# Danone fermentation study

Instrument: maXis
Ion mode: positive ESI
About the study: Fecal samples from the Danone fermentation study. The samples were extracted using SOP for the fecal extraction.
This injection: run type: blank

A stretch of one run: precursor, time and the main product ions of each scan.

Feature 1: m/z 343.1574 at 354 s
                  mz    RelativeIntensity
=========================================
             91.0505                   33
            105.0333                  516
            106.0333                   50
            115.9564                   41
            117.0368                   49
            157.0024                   33
            163.0764                  999
            164.0778                  170
            227.1394                   36
            261.8880                   30
            265.1828                   36
            309.1894                   38
            312.0735                   58
            327.2038                   39
            341.1844                   61
            341.2260                   38
            341.2737                   41

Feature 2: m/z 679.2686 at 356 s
                  mz    RelativeIntensity
=========================================
            142.9494                   37
            164.9333                   33
            309.6876                   33
            337.1056                  679
            338.1076                   53
            363.9581                   52
            365.1353                  999
            366.1364                  195
            367.1475                   56
            597.9462                   43

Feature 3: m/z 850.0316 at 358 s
                  mz    RelativeIntensity
=========================================
            227.9281                   85
            236.9619                   48
            328.9657                   73
            337.1026                   44
            359.9366                   56
            413.3046                   42
            429.9486                   45
            463.0320                   58
            543.9703                   85
            563.9583                   60
            569.2140                   45
            663.9084                   49
            675.9761                  111
            676.0120                   77
            807.9064                  126
            807.9993                  999
            808.9814                  137
            809.0300                   51

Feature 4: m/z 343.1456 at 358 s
                  mz    RelativeIntensity
=========================================
            105.0334                  262
            123.1151                   36
            136.9416                   49
            142.9524                   37
            163.0746                  999
            164.0777                  178
            298.9222                   32
            300.9633                   51
            341.2013                   36
            341.2568                   41

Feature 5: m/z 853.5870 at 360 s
                  mz    RelativeIntensity
=========================================
            236.9675                  117
            245.9359                   85
            334.8545                   65
            368.9771                   64
            411.9401                   89
            451.9601                   78
            461.9988                   51
            544.9564                   67
            563.9741                   76
            675.9811                   61
            693.9980                   50
            807.9260                   96
            808.0020                  999
            808.9473                   51
            808.9975                  159
            850.0542                  272
            851.0507                  113
            853.5831                  416

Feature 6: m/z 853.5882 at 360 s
                  mz    RelativeIntensity
=========================================
            236.9617                   40
            300.9678                   42
            300.9958                   40
            320.9133                   37
            337.1093                   51
            411.9654                   38
            471.9455                   59
            543.9493                   37
            659.0005                   37
            675.9773                  104
            692.3518                   37
            807.9991                  999
            809.0122                  115
            810.0183                   44
            849.8074                   40
            850.0281                  117
            851.0569                   88
            853.5825                  228

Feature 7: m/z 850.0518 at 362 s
                  mz    RelativeIntensity
=========================================
            236.9541                   48
            249.9172                   58
            254.9726                   83
            299.9297                   50
            323.0268                   47
            339.9408                   60
            397.1489                   52
            431.9425                   69
            489.1959                   47
            543.9579                   70
            563.9778                   71
            566.7631                   50
            675.9805                  128
            676.9793                   87
            808.0006                  999
            809.0080                  295
            810.0099                   63
            850.0485                  200

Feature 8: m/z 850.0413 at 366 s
                  mz    RelativeIntensity
=========================================
            155.9834                   39
            177.1152                   40
            221.9470                   59
            231.0577                   44
            247.9318                   99
            277.9210                   48
            296.8850                   41
            339.9539                   48
            368.9747                   52
            431.9360                   56
            485.2589                   40
            655.9840                   65
            675.9668                   76
            807.8931                   52
            808.0017                  999
            808.9965                  200
            828.8701                   44
            850.0468                  442

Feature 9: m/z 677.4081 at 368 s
                  mz    RelativeIntensity
=========================================
            142.9454                   33
            162.9448                   36
            163.0767                   60
            192.2105                   39
            257.9262                   44
            262.9007                   40
            337.1069                  622
            338.1106                  110
            356.9937                   40
            365.0568                   52
            365.1341                  999
            366.1424                  143
            506.7493                   43
            579.9279                   44
            612.1019                   57
            631.4066                   64
            673.4426                   43
            677.4078                  407

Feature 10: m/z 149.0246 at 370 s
                  mz    RelativeIntensity
=========================================
            105.0345                  999
            106.0356                  102
            121.0399                  170
            149.0226                  744

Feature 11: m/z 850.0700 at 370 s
                  mz    RelativeIntensity
=========================================
            167.1361                   35
            238.9533                   37
            245.9429                   51
            246.8896                   34
            276.9786                   38
            337.1095                   58
            348.9742                   58
            426.9713                   43
            428.8364                   34
            523.9577                   44
            543.9610                   56
            563.9580                   41
            583.9794                   49
            675.9803                  143
            807.9238                  102
            808.0015                  999
            809.0029                  207
            810.0083                   41

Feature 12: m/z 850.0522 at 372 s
                  mz    RelativeIntensity
=========================================
            126.0951                   34
            206.9606                   35
            297.9285                   72
            305.1377                   52
            337.9430                   57
            417.0909                   44
            451.9567                   44
            523.9582                   42
            563.9829                   46
            672.7224                   42
            675.9807                   87
            677.8579                   44
            696.0023                   60
            808.0029                  999
            809.0065                  216
            844.4908                   38
            846.5933                   38
            850.0489                  350

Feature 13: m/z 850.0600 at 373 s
                  mz    RelativeIntensity
=========================================
            164.9258                   40
            236.9591                   58
            245.9375                   39
            328.9743                   51
            339.9365                   45
            361.8095                   46
            404.8530                   41
            451.9513                   55
            471.9507                   67
            563.9660                   79
            656.5154                   40
            675.9781                   53
            693.9836                   55
            745.0569                   44
            807.9016                  170
            807.9995                  999
            808.9985                  190
            809.9956                   48

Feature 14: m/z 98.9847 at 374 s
                  mz    RelativeIntensity
=========================================
             87.0045                   43
             96.0109                  113
             98.9841                  999

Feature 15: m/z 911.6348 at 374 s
                  mz    RelativeIntensity
=========================================
            117.0820                   74
            202.8953                   80
            337.1063                   84
            349.2570                   74
            359.8326                   77
            362.9518                   80
            386.8154                  109
            462.7912                   77
            471.7480                   87
            476.7650                   77
            576.4996                   87
            588.8279                   84
            595.2197                   90
            768.9998                  122
            846.6270                   71
            879.1616                   71
            907.6820                   80
            911.6282                  999

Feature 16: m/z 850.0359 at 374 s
                  mz    RelativeIntensity
=========================================
            173.0601                   52
            182.9697                   71
            299.9210                   66
            317.9377                   64
            319.9240                   71
            432.8346                   57
            451.9539                   80
            460.9932                   57
            563.9771                  123
            583.9785                   79
            675.9724                  197
            676.9871                   59
            683.7081                   54
            807.9249                  110
            807.9965                  999
            809.0050                  220
            810.0269                   49
            850.0399                  280

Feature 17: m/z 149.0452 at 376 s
                  mz    RelativeIntensity
=========================================
             91.0305                  139
            104.9275                  211
            105.0350                  999
            121.0277                  182
            130.9620                  131

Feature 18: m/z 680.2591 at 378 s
                  mz    RelativeIntensity
=========================================
            247.2098                   43
            252.0941                   55
            337.1058                  626
            338.1046                  195
            365.1363                  999
            365.9525                   65
            366.1420                  224
            490.1050                   46
            492.1846                   68
            547.9072                   44
            566.7247                   53
            597.9457                  118
            598.9503                   62
            619.9472                   48
            621.0090                   53
            639.9106                   53
            677.4062                   68
            678.4092                   48

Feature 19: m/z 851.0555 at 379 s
                  mz    RelativeIntensity
=========================================
            245.9320                   51
            246.9164                   39
            299.9325                   49
            337.1055                   97
            365.1353                   44
            451.9601                   44
            471.9630                   50
            583.9828                   50
            655.9724                   40
            670.6895                   41
            675.9817                   56
            693.9958                   43
            695.9855                   48
            807.8799                   41
            807.9945                  999
            808.9434                   46
            809.0064                  123
            810.0064                   57

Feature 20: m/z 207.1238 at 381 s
                  mz    RelativeIntensity
=========================================
             83.0607                   98
            124.0866                   94
            148.0858                  178
            165.1119                  374
            166.0983                  170
            191.1635                   61
            193.0650                   33
            200.9893                   53
            207.1255                  999

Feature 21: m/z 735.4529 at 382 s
                  mz    RelativeIntensity
=========================================
            216.9420                   60
            244.8860                   50
            268.8918                   52
            337.1000                  135
            392.9162                   48
            425.2104                  192
            441.8263                   54
            450.8844                   62
            482.8757                   50
            499.3219                   50
            527.9157                   54
            531.0591                   67
            614.9737                   56
            634.9979                   52
            689.4434                  165
            731.5068                   50
            732.5038                   52
            735.4493                  999

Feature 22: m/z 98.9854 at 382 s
                  mz    RelativeIntensity
=========================================
             90.9462                   42
             98.9835                  999

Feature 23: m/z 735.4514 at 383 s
                  mz    RelativeIntensity
=========================================
             87.0420                   51
            203.1276                   51
            241.1050                   68
            259.9590                   97
            337.1076                  109
            338.1024                   55
            407.1538                   49
            420.7823                   66
            425.2068                   95
            522.7609                   66
            573.3617                   62
            627.9568                   55
            642.8677                   51
            689.4568                  119
            691.4390                   51
            713.0060                   53
            732.4950                   80
            735.4492                  999

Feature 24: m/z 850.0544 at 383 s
                  mz    RelativeIntensity
=========================================
            164.9639                   40
            216.9548                   39
            233.9029                   42
            288.0074                   65
            327.9855                   43
            376.8608                   46
            389.7955                   37
            431.9648                   72
            523.9714                   37
            563.9634                   59
            655.9805                   39
            675.0316                   47
            675.9763                   66
            807.9127                  122
            808.0005                  999
            809.0081                  238
            809.9939                   39
            850.0497                  400

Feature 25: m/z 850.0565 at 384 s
                  mz    RelativeIntensity
=========================================
            236.9618                   42
            245.9406                   52
            299.9280                   67
            317.9377                   52
            337.1046                   44
            344.9480                   48
            390.7753                   41
            505.8707                   61
            543.9720                   82
            573.8877                   48
            635.9678                   46
            675.9345                   44
            675.9785                   91
            808.0034                  999
            809.0063                  177
            809.1596                   45
            810.0076                   65
            850.0550                  144

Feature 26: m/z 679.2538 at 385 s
                  mz    RelativeIntensity
=========================================
            105.0353                   48
            233.0810                   45
            256.9072                   37
            318.8663                   45
            319.1832                   39
            337.1040                  661
            338.1031                  150
            344.1594                   35
            365.1360                  999
            366.1410                  216
            390.7213                   45
            391.4217                   33
            465.2139                   37
            499.0206                   82
            510.1677                   36
            591.6669                   39
            658.9071                   37
            677.3991                  194

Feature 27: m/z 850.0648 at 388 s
                  mz    RelativeIntensity
=========================================
            236.9596                   39
            357.9526                   32
            451.9512                   58
            543.9584                   74
            563.9551                   30
            635.9750                   32
            655.9772                   45
            675.9810                   30
            761.4412                   58
            807.8903                   32
            807.9988                  999
            809.0052                  297
            809.9962                   37

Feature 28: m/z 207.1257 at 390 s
                  mz    RelativeIntensity
=========================================
             83.0617                   38
            124.0878                  124
            125.0726                   55
            148.0874                  113
            149.0866                   44
            154.9442                   47
            165.1154                  519
            166.0922                   87
            167.1024                   89
            168.8301                   44
            190.0945                   62
            197.0147                   80
            207.1230                  999

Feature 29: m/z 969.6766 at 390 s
                  mz    RelativeIntensity
=========================================
            134.0969                   57
            260.8689                   77
            328.8353                   54
            385.0999                   60
            399.8538                   60
            476.7053                   60
            495.9561                   80
            503.3463                   92
            556.8325                   94
            573.1388                   94
            588.6093                   60
            592.9813                   60
            621.0168                   63
            657.0563                   63
            701.0058                   66
            963.1616                  129
            967.7039                   57
            969.6695                  999

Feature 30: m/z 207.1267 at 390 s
                  mz    RelativeIntensity
=========================================
            124.0860                  350
            125.0725                  171
            148.0852                  444
            149.0913                  171
            165.1118                  999
            166.0992                  282
            166.1199                  299

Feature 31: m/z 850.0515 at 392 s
                  mz    RelativeIntensity
=========================================
             85.0507                   47
            208.9744                   40
            236.9605                   39
            245.9315                   34
            348.9761                   50
            418.9221                   34
            425.2263                   35
            543.9559                   44
            563.9742                   84
            610.4276                   34
            610.9272                   36
            654.7381                   35
            675.9896                   74
            694.0031                   35
            807.9954                  999
            809.0083                  189
            810.0199                   88
            850.0506                  408

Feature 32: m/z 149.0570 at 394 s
                  mz    RelativeIntensity
=========================================
             95.0492                   59
            105.0333                  462
            127.0344                   45
            149.0607                  999

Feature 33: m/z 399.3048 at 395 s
                  mz    RelativeIntensity
=========================================
             83.0233                   73
            129.0153                   54
            147.1212                   71
            164.9308                   37
            172.9493                   37
            214.0593                   48
            245.0991                   37
            259.1567                  115
            265.2639                   39
            274.1393                   48
            301.0355                   54
            337.1009                   43
            337.2440                   39
            353.2771                   63
            361.2033                   48
            379.3036                   60
            397.3338                   65
            399.3056                  999

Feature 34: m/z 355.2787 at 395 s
                  mz    RelativeIntensity
=========================================
             75.0240                   45
             93.0347                   60
            105.0275                   65
            124.0896                   80
            181.8597                   53
            230.1355                   63
            262.9235                   53
            264.8780                   48
            273.0330                   43
            274.9035                   45
            282.8976                   50
            295.1844                   58
            332.3232                   88
            335.0967                   88
            349.2951                   80
            353.0766                   75
            353.2962                   58
            355.2809                  999

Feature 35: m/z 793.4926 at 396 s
                  mz    RelativeIntensity
=========================================
             87.0466                   67
            252.8834                   67
            278.8826                   73
            284.8871                  134
            304.1835                   67
            337.1009                   98
            365.1251                   90
            420.8176                   73
            425.1950                   67
            480.7498                  106
            605.5610                  160
            695.3623                  109
            747.4952                  154
            749.5018                   87
            765.4821                   73
            789.5634                  109
            790.5604                  112
            793.4999                  999

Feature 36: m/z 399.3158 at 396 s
                  mz    RelativeIntensity
=========================================
            105.0350                  431
            123.1165                  454
            127.0768                  522
            135.1166                  591
            138.9938                  431
            139.0057                  522
            157.0125                  863
            185.0778                  500
            213.0736                  636
            242.9040                  454
            280.0901                  522
            311.3034                  636
            317.1655                  999
            331.1950                  409
            337.1126                  568
            342.8560                  454
            379.2916                  431
            380.2589                  454

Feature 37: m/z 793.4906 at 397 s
                  mz    RelativeIntensity
=========================================
             87.0406                   72
            283.1483                   36
            284.8859                   37
            337.1022                   37
            365.3130                   44
            380.8636                   42
            382.8625                   42
            414.8750                   39
            449.1580                   37
            479.0746                   54
            711.2863                   42
            747.4767                  158
            747.9904                   44
            749.4704                   46
            750.9451                   39
            789.5383                   71
            789.5650                   77
            793.4913                  999

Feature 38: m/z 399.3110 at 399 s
                  mz    RelativeIntensity
=========================================
             98.9796                   51
            129.0187                   56
            140.0057                   51
            157.0091                   46
            201.8788                   34
            235.1709                   36
            263.2479                   53
            292.3007                   50
            299.1983                   41
            311.2924                   38
            346.8303                   46
            353.2587                   48
            356.2264                   53
            376.2396                   39
            384.2826                   50
            393.9915                   44
            397.2133                   43
            399.3102                  999

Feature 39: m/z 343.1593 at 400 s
                  mz    RelativeIntensity
=========================================
            105.0333                  371
            105.0665                   39
            106.0325                   35
            113.0631                   49
            163.0290                   58
            163.0746                  999
            164.0800                  192
            165.0820                   32
            232.0806                   32
            259.2048                   38
            262.2157                   33
            281.8971                   38
            283.0249                   40
            320.1330                   30
            341.2585                   68

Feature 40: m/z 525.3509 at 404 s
                  mz    RelativeIntensity
=========================================
             89.0583                   64
            117.0918                   86
            139.1505                  112
            221.9720                   77
            233.1891                  118
            252.9187                   80
            335.2209                   70
            356.0628                  105
            365.1406                   77
            373.0878                   70
            396.3647                   73
            425.2287                   67
            446.8939                   73
            474.9762                   73
            509.4038                   70
            522.3377                   86
            522.5938                  137
            525.3534                  999

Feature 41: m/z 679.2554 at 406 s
                  mz    RelativeIntensity
=========================================
            134.0686                   36
            163.0857                   67
            236.0553                   30
            337.0606                   64
            337.1080                  398
            338.0830                   31
            338.1122                   99
            349.1564                   30
            365.1373                  999
            366.1396                  289
            367.1282                   41
            367.1595                   48
            382.8696                   47
            396.9821                   31
            465.9184                   49
            482.8341                   38
            497.6889                   33
            677.4048                   37

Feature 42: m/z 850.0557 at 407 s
                  mz    RelativeIntensity
=========================================
            139.9846                   32
            246.9228                   42
            247.9367                   62
            275.9001                   31
            319.9366                   32
            331.9616                   38
            359.9432                   41
            388.9839                   37
            439.9709                   45
            563.9571                   44
            657.9178                   32
            675.9866                   89
            693.9998                   45
            805.5481                   31
            807.8235                   37
            807.9972                  999
            809.0077                  142
            850.0557                  344

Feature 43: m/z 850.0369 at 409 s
                  mz    RelativeIntensity
=========================================
             87.0490                   60
            263.9543                   44
            276.9753                   47
            298.9343                   48
            299.9225                   69
            337.0949                   51
            339.9365                   58
            344.9370                   55
            348.9805                   51
            359.9415                   48
            411.9457                   47
            563.9680                   76
            564.2586                   44
            675.9820                  165
            807.8830                   69
            808.0022                  999
            808.9945                  176
            846.5770                   67

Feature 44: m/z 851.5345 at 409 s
                  mz    RelativeIntensity
=========================================
            245.9361                   52
            317.9291                   54
            347.9335                   46
            359.2085                   52
            451.0502                   80
            543.9585                   95
            563.9754                   58
            675.9782                  101
            690.4839                   48
            805.5333                  152
            808.0023                  999
            808.9902                  156
            810.0251                   51
            831.6058                   49
            842.7563                   45
            849.9295                   42
            849.9836                   52
            851.5306                  645

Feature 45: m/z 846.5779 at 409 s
                  mz    RelativeIntensity
=========================================
             87.0464                   84
            126.0702                   49
            129.0504                   48
            227.9323                   49
            304.9129                   46
            420.1373                   49
            471.9612                   51
            549.0532                   71
            563.9651                   51
            655.9683                   97
            675.9853                   98
            706.0247                   49
            805.5399                   48
            806.5437                   92
            807.8834                   54
            808.0007                  999
            809.0125                  235
            810.0344                  106

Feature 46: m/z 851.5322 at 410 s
                  mz    RelativeIntensity
=========================================
             87.0421                   40
            245.9397                   61
            246.9205                   77
            274.8983                   60
            431.9540                   54
            471.9562                   42
            543.9613                   74
            563.9710                  126
            583.9780                   47
            675.9781                  158
            695.9879                   51
            747.4747                   41
            805.5313                   98
            807.9976                  999
            809.0037                  189
            810.0043                   43
            847.5798                   57
            851.5315                  771

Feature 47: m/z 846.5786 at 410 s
                  mz    RelativeIntensity
=========================================
            125.9950                   44
            227.9287                   38
            246.9170                   66
            256.9640                   40
            277.9574                   38
            328.9748                   52
            329.9755                   38
            337.1034                   78
            382.8633                   38
            431.9390                   77
            563.9664                  100
            583.9648                   49
            675.9763                   98
            806.5389                   44
            807.9998                  999
            809.0017                  233
            810.0029                   66
            846.5771                  234

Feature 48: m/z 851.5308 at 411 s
                  mz    RelativeIntensity
=========================================
            255.0798                   36
            299.9309                   51
            319.9298                   41
            358.9262                   45
            370.9889                   35
            431.9259                   57
            432.9407                   52
            496.8148                   37
            563.9664                   37
            675.9651                   50
            693.9911                   52
            805.5302                  121
            807.9219                   63
            807.9982                  999
            808.1294                   40
            808.9967                  212
            847.5834                   56
            851.5352                  557

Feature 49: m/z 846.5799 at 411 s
                  mz    RelativeIntensity
=========================================
             87.0433                  167
            140.0453                   58
            167.9389                   47
            245.9323                   80
            288.8424                   48
            299.9130                   48
            320.9129                   63
            336.9619                   50
            359.9409                   64
            500.9986                   77
            543.9568                   76
            563.9697                   53
            675.9667                   88
            805.5298                   90
            807.7357                   56
            807.9982                  999
            808.9979                  220
            846.5848                  153

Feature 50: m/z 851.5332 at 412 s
                  mz    RelativeIntensity
=========================================
            175.9888                   54
            230.9263                   33
            245.9359                   60
            247.9332                   64
            319.9341                   56
            346.8645                   36
            450.8281                   36
            543.9520                   38
            583.9701                   40
            675.9835                   84
            694.0125                   32
            805.5231                   44
            807.5292                   51
            807.9982                  999
            809.0120                  180
            847.5832                  104
            849.9369                   32
            851.5316                  615

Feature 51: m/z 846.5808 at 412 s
                  mz    RelativeIntensity
=========================================
             87.0377                   91
            212.9191                   47
            246.9327                   55
            314.9903                   41
            315.9411                   44
            475.5717                   57
            481.0006                   61
            543.9513                   53
            563.9568                   79
            643.0378                   50
            675.9817                   63
            694.0035                   68
            695.9990                   52
            704.4502                   42
            805.5507                   58
            807.9985                  999
            809.0027                  179
            846.5744                  149

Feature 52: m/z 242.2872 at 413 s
                  mz    RelativeIntensity
=========================================
            113.1327                   36
            142.9453                   31
            183.0552                   39
            242.2852                  999

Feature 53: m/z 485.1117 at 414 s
                  mz    RelativeIntensity
=========================================
            142.9506                   97
            164.9283                   68
            171.0665                   79
            223.0656                   58
            227.0535                   63
            284.0120                  121
            287.0111                   81
            291.0247                   84
            298.0833                  129
            301.0539                   58
            337.0392                  100
            346.1903                   58
            352.0999                   58
            424.9565                   84
            435.8221                  115
            442.0209                   58
            483.3616                  100
            485.1157                  999

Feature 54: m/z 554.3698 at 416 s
                  mz    RelativeIntensity
=========================================
             81.0320                   72
             87.0456                   56
            117.0921                  150
            142.9448                   60
            186.1225                   54
            190.0737                   78
            216.1388                   64
            295.0657                   48
            337.1002                  235
            344.8497                   46
            346.8615                   54
            353.6811                   80
            356.0607                   46
            467.8633                   54
            536.9814                   60
            537.9727                   82
            543.8939                   62
            554.3727                  999

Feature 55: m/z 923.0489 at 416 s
                  mz    RelativeIntensity
=========================================
            245.9369                   77
            247.9332                  261
            250.9125                  125
            319.9329                  136
            321.9273                  264
            341.9344                   87
            433.9414                   80
            453.9489                  185
            545.9531                  134
            565.9633                  379
            566.9559                   78
            657.9729                  102
            675.9893                   88
            677.9763                  688
            678.9758                  174
            789.9919                  999
            790.9935                  152
            808.0066                   70

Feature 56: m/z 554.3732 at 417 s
                  mz    RelativeIntensity
=========================================
            115.9653                   67
            117.0896                  120
            117.9580                   56
            142.9443                  109
            154.9709                   70
            224.9465                   59
            241.1409                  101
            262.9085                  134
            263.1663                   67
            289.1780                   59
            332.1458                   56
            337.1020                  131
            364.8299                   70
            537.9903                   62
            550.6356                   67
            551.6525                   90
            551.9061                   62
            554.3746                  999

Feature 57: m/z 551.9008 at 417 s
                  mz    RelativeIntensity
=========================================
            136.9329                  293
            142.9520                  242
            215.1059                  363
            215.1511                  434
            257.1665                  262
            274.9016                  313
            337.1072                  999
            426.8436                  272
            451.0448                  767
            470.0601                  272
            489.8637                  272
            503.3418                  373
            519.5145                  262
            527.9875                  262
            536.9564                  252
            537.0039                  303
            540.8683                  272
            544.8815                  262

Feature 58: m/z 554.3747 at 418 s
                  mz    RelativeIntensity
=========================================
            101.0500                   77
            205.1044                   51
            219.0283                   60
            255.1533                   53
            262.9117                  137
            284.9185                   49
            296.8806                   62
            302.2121                   49
            322.9364                   66
            335.0244                   45
            337.1013                  314
            377.8189                   58
            387.3051                   53
            498.3116                   47
            528.9996                   58
            535.4734                   49
            549.4665                   75
            554.3765                  999

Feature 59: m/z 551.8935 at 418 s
                  mz    RelativeIntensity
=========================================
            117.0903                  999
            142.9501                  218
            149.0566                  228
            175.1319                  475
            215.1495                  237
            233.1691                  228
            262.1971                  198
            282.2827                  267
            298.3494                  366
            321.9273                  208
            337.0966                  702
            355.2007                  208
            369.1755                  257
            380.8232                  237
            391.8485                  326
            439.0298                  307
            497.2668                  247
            528.9949                  198

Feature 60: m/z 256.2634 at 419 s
                  mz    RelativeIntensity
=========================================
             80.9496                   47
            123.0809                   56
            128.9581                   60
            136.9282                   56
            140.9829                   45
            141.0643                   85
            144.1370                   69
            158.1460                   47
            161.0198                   81
            173.1294                   49
            174.9807                   58
            194.0416                   43
            195.2120                   45
            213.1467                   52
            229.9327                   65
            238.2484                   47
            250.9659                   58
            256.2655                  999

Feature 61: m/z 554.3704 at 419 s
                  mz    RelativeIntensity
=========================================
            117.0904                  160
            143.1062                  104
            175.1301                  120
            190.9731                  120
            215.1421                  101
            228.9328                  101
            258.8979                   72
            262.9076                   85
            263.2563                   72
            266.9940                   75
            305.3326                   91
            312.8799                   91
            337.1047                  550
            338.0637                  111
            352.1586                  114
            372.9721                   72
            529.4893                   75
            554.3709                  999

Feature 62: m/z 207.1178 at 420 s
                  mz    RelativeIntensity
=========================================
             83.0618                  128
            148.0850                  564
            149.0738                   80
            165.1142                  999
            166.0995                  224
            191.0563                   72

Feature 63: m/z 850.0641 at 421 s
                  mz    RelativeIntensity
=========================================
            230.9292                   40
            245.9339                   40
            261.9608                   40
            338.1295                   46
            359.9436                   44
            401.9698                   38
            431.8719                   36
            431.9446                   67
            432.8314                   42
            564.0049                   34
            583.9825                   45
            655.9778                   72
            675.9724                   75
            738.8686                   50
            807.9995                  999
            809.0051                  190
            846.6070                   34
            850.0557                  284

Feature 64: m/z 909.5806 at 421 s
                  mz    RelativeIntensity
=========================================
             87.0430                   82
            218.1323                   79
            226.1121                  105
            258.1384                   77
            288.8570                  119
            338.0998                   82
            496.8122                   74
            733.0438                   77
            749.5186                   85
            789.1342                   77
            807.0096                   91
            813.8499                   77
            863.5577                   94
            864.5687                  139
            905.6279                   97
            906.6284                   74
            907.6060                   88
            909.5756                  999

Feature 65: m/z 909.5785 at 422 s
                  mz    RelativeIntensity
=========================================
             87.0289                   49
            163.0727                   35
            284.1564                   31
            337.1117                   34
            354.2605                   38
            369.2112                   28
            410.8637                   30
            524.8280                   54
            559.0038                   50
            594.2540                   33
            604.8207                   37
            689.4385                   33
            793.2880                   54
            837.2103                   33
            863.5754                   63
            905.6178                   87
            906.6423                   58
            909.5800                  999

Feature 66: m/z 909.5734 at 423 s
                  mz    RelativeIntensity
=========================================
             87.0436                   55
            183.0592                   36
            224.0223                   35
            337.0032                   35
            341.1904                   42
            368.8390                   43
            426.7889                   35
            511.0054                   43
            614.7567                   35
            847.2458                   34
            863.5731                   52
            864.5635                   39
            890.7459                   38
            905.6259                   92
            906.5073                   35
            906.6367                   50
            907.6458                   40
            909.5763                  999

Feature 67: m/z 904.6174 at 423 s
                  mz    RelativeIntensity
=========================================
             87.0423                  547
            203.1212                  294
            268.9156                  171
            390.8531                  212
            457.1580                  144
            472.7976                  205
            588.8993                  150
            650.0024                  144
            717.5013                  144
            764.4859                  130
            769.5323                  164
            773.2529                  130
            863.3878                  144
            863.5380                  335
            864.5683                  260
            866.8246                  137
            883.7897                  130
            904.6155                  999

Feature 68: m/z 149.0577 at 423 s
                  mz    RelativeIntensity
=========================================
             79.0530                   59
            105.0321                  243
            149.0595                  999

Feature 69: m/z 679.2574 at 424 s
                  mz    RelativeIntensity
=========================================
            142.9455                   31
            243.0984                   34
            298.2745                   33
            300.8521                   37
            337.0550                   41
            337.1044                  350
            338.1114                   37
            339.1255                   44
            364.0560                   37
            365.0644                   59
            365.1360                  999
            366.0848                   34
            366.1396                  321
            367.1387                   37
            590.2800                   33
            597.9346                   45
            660.5300                   48
            677.4034                   69

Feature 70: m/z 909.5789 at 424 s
                  mz    RelativeIntensity
=========================================
            183.0632                   34
            287.0973                   40
            311.2195                   34
            337.1079                   42
            382.8602                   48
            398.8368                   33
            430.2758                   32
            496.7987                   34
            523.1910                   32
            673.2606                   30
            715.2770                   32
            716.9670                   38
            807.5004                   49
            864.5522                   50
            905.6202                  128
            906.6262                   69
            907.6352                   33
            909.5773                  999

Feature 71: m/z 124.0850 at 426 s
                  mz    RelativeIntensity
=========================================
            123.0596                   83
            123.0942                  208
            123.1545                   47
            124.0396                  290
            124.0860                  999

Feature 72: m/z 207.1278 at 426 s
                  mz    RelativeIntensity
=========================================
            124.0859                  109
            148.0674                   43
            148.0872                  253
            149.0721                   70
            149.0855                   84
            150.0924                   37
            165.1133                  384
            166.0934                   82
            166.1197                   70
            181.0390                   41
            191.1270                   55
            207.1239                  999

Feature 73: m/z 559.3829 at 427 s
                  mz    RelativeIntensity
=========================================
             89.0577                   75
            143.1399                   51
            164.9273                  148
            182.9886                   46
            206.9646                   49
            233.1689                   55
            242.2809                   53
            245.0479                   51
            280.0151                   55
            338.1108                   46
            364.9854                   73
            400.9855                   51
            401.0742                   53
            453.0532                   55
            478.1564                   71
            556.4346                   66
            557.3449                   49
            559.3840                  999

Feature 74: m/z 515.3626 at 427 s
                  mz    RelativeIntensity
=========================================
            142.9185                  902
            256.2605                  870
            269.2582                  967
            271.3012                  967
            337.0957                  677
            340.8483                  709
            341.9425                  999
            363.1612                  548
            374.2755                  709
            385.2283                  741
            398.8040                  709
            419.1992                  774
            457.3336                  806
            457.8291                  516
            496.8351                  644
            513.3675                  902
